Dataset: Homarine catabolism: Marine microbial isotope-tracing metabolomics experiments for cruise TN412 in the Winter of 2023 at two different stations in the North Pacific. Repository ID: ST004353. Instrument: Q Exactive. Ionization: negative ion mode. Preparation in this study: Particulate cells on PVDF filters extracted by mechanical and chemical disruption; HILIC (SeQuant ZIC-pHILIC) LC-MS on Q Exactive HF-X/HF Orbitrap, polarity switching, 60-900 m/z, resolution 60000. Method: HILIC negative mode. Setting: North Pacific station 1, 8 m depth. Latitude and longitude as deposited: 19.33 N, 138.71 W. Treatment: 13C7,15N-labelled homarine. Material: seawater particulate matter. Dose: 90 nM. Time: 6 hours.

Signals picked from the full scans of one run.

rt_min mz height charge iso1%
6.79 178.062 2.1e5 - -
6.79 84.019 2.1e5 - -
6.79 137.046 2.1e5 - -
6.79 127.050 1.9e5 - -
6.79 98.035 1.9e5 - -
6.79 183.067 1.8e5 - -
6.79 154.061 1.8e5 - -
6.79 164.046 1.7e5 - -
6.79 150.030 1.7e5 - -
6.79 149.082 1.7e5 - -
6.79 201.089 1.7e5 - -
6.79 255.100 1.7e5 - -
6.79 112.051 1.7e5 - -
6.79 146.054 1.6e5 - -
6.79 140.046 1.6e5 - -
6.79 166.062 1.6e5 - -
6.79 230.105 1.6e5 - -
6.79 188.057 1.6e5 - -
6.79 176.082 1.5e5 - -
6.79 119.048 1.5e5 - -
6.79 199.073 1.5e5 - -
6.79 241.084 1.3e5 - -
6.79 168.077 1.3e5 - -
6.79 141.066 1.3e5 - -
6.79 205.073 1.3e5 - -
6.79 117.020 1.3e5 - -
6.79 119.035 1.3e5 - -
6.79 137.071 1.3e5 - -
6.79 218.105 1.2e5 - -
6.79 232.084 1.1e5 - -
6.79 110.024 1.1e5 - -
6.79 87.008 1.1e5 - -
6.79 126.030 1.1e5 - -
6.79 93.019 1.1e5 - -
6.79 164.057 1.1e5 - -
6.79 178.073 1.0e5 - -
6.79 110.071 1.0e5 - -
6.79 164.065 1.0e5 - -
6.79 115.050 9.9e4 - -
6.79 180.077 9.5e4 - -
6.79 223.073 9.0e4 - -
6.79 203.057 8.4e4 - -
6.79 219.088 8.2e4 - -
6.79 116.034 7.6e4 - -
6.79 192.089 7.5e4 - -
6.79 197.083 7.0e4 - -
6.79 176.046 6.8e4 - -
6.79 151.070 6.8e4 - -
6.79 188.082 6.5e4 - -
6.79 220.084 5.9e4 - -
6.79 101.035 5.8e4 - -
6.79 172.051 5.8e4 - -
6.87 108.044 6.9e4 - -
6.88 90.970 6.0e4 - -
6.90 61.017 1.3e5 - -
6.95 81.045 6.7e5 - -
6.95 107.037 1.3e5 - -
6.95 229.084 6.6e4 - -
6.96 125.035 2.0e5 - -
6.96 138.030 9.9e4 - -
6.98 86.024 3.8e5 - -
7.01 61.001 3.8e5 - -
7.07 74.993 2.0e5 - -
7.10 76.987 2.2e5 - -
7.11 61.027 6.6e4 - -
7.13 107.037 1.2e5 - -
7.13 146.046 6.8e4 - -
7.15 114.019 1.5e5 - -
7.16 134.035 5.9e5 - -
7.16 119.060 2.7e5 - -
7.16 139.050 1.3e5 - -
7.16 176.093 7.9e4 - -
7.16 149.035 7.5e4 - -
7.16 158.055 7.5e4 - -
7.16 215.094 6.8e4 - -
7.16 257.116 6.1e4 - -
7.16 207.088 5.9e4 - -
7.16 170.047 5.9e4 - -
7.16 152.082 5.8e4 - -
7.18 185.046 6.0e4 - -
7.19 206.046 7.5e4 - -
7.21 79.956 7.2e4 - -
7.24 93.028 6.2e4 - -
7.27 214.081 1.7e5 - -
7.30 136.051 6.4e5 - -
7.31 61.002 1.4e5 - -
7.36 130.040 6.7e5 - -
7.41 76.003 1.1e5 - -
7.41 109.051 1.0e5 - -
7.42 95.975 5.9e4 - -
7.45 61.005 6.5e4 - -
7.48 126.030 5.8e4 - -
7.51 61.017 2.4e5 - -
7.54 61.001 3.2e5 - -
7.56 146.071 6.6e5 - -
7.56 162.067 5.9e5 - -
7.56 108.056 5.7e5 - -
7.56 108.019 5.4e5 - -
7.56 74.993 5.3e5 - -
7.56 200.094 5.3e5 - -
7.56 189.078 5.3e5 1 7
7.56 172.062 5.3e5 - -
7.56 149.046 5.2e5 - -
7.56 144.056 5.1e5 - -
7.56 179.057 4.9e5 - -
7.56 119.024 4.9e5 - -
7.56 134.071 4.7e5 - -
7.56 202.073 4.6e5 - -
7.56 225.089 4.2e5 - -
7.56 198.078 4.1e5 1 8
7.56 160.062 3.9e5 - -
7.56 187.062 3.8e5 - -
7.56 133.040 3.8e5 - -
7.56 161.083 3.8e5 - -
7.56 135.055 3.6e5 - -
7.56 116.024 3.6e5 - -
7.56 161.046 3.5e5 - -
7.56 190.073 3.4e5 - -
7.56 184.062 3.3e5 - -
7.56 164.046 3.3e5 - -
7.56 174.078 2.9e5 - -
7.56 111.019 2.9e5 - -
7.56 110.043 2.8e5 - -
7.56 204.089 2.8e5 - -
7.56 84.019 2.8e5 - -
7.56 201.078 2.6e5 - -
7.56 191.093 2.5e5 - -
7.56 185.083 2.5e5 - -
7.56 158.046 2.5e5 - -
7.56 210.078 2.4e5 - -
7.56 173.046 2.4e5 - -
7.56 178.062 2.3e5 - -
7.56 152.046 2.2e5 - -
7.56 166.062 2.1e5 - -
7.56 174.067 2.1e5 - -
7.56 156.056 2.1e5 - -
7.56 127.050 2.0e5 - -
7.56 94.004 2.0e5 - -
7.56 193.073 2.0e5 - -
7.56 213.089 1.9e5 - -
7.56 104.024 1.9e5 - -
7.56 158.072 1.9e5 - -
7.56 176.082 1.9e5 - -
7.56 148.062 1.8e5 - -
7.56 137.046 1.8e5 - -
7.56 219.088 1.7e5 - -
7.56 94.040 1.7e5 - -
7.56 239.105 1.7e5 - -
7.56 98.035 1.7e5 - -
7.56 199.073 1.7e5 - -
7.56 229.084 1.7e5 - -
7.56 205.073 1.7e5 - -
7.56 117.020 1.6e5 - -
7.56 218.105 1.5e5 - -
7.56 147.030 1.5e5 - -
7.56 139.050 1.5e5 - -
7.56 191.057 1.5e5 - -
7.56 159.030 1.5e5 - -
7.56 149.054 1.5e5 - -
7.56 112.051 1.5e5 - -
7.56 232.084 1.5e5 - -
7.56 201.089 1.5e5 - -
7.56 96.008 1.5e5 - -
7.56 214.109 1.4e5 - -
7.56 230.105 1.4e5 - -
7.56 151.051 1.4e5 - -
7.56 217.073 1.4e5 - -
7.56 192.089 1.4e5 - -
7.56 243.100 1.4e5 - -
7.56 143.035 1.3e5 - -
7.56 215.094 1.3e5 - -
7.56 180.077 1.3e5 - -
7.56 158.035 1.3e5 - -
7.56 139.062 1.2e5 - -
7.56 182.047 1.2e5 - -
7.56 141.066 1.2e5 - -
7.56 224.094 1.2e5 - -
7.56 200.057 1.2e5 - -
7.56 108.032 1.2e5 - -
7.56 112.039 1.2e5 - -
7.56 176.057 1.2e5 - -
7.56 146.046 1.2e5 - -
7.56 178.073 1.1e5 - -
7.56 207.088 1.1e5 - -
7.56 237.089 1.1e5 - -
7.56 176.046 1.1e5 - -
7.56 267.100 1.1e5 - -
7.56 172.051 1.1e5 - -
7.56 242.105 1.0e5 - -
7.56 99.055 1.0e5 - -
7.56 168.077 1.0e5 - -
7.56 119.048 9.9e4 - -
7.56 218.068 9.8e4 - -
7.56 110.071 9.6e4 - -
7.56 199.062 9.5e4 - -
7.56 176.093 9.4e4 - -
7.56 197.083 9.2e4 - -
7.56 152.082 9.0e4 - -
7.56 185.046 9.0e4 - -
7.56 124.014 9.0e4 - -
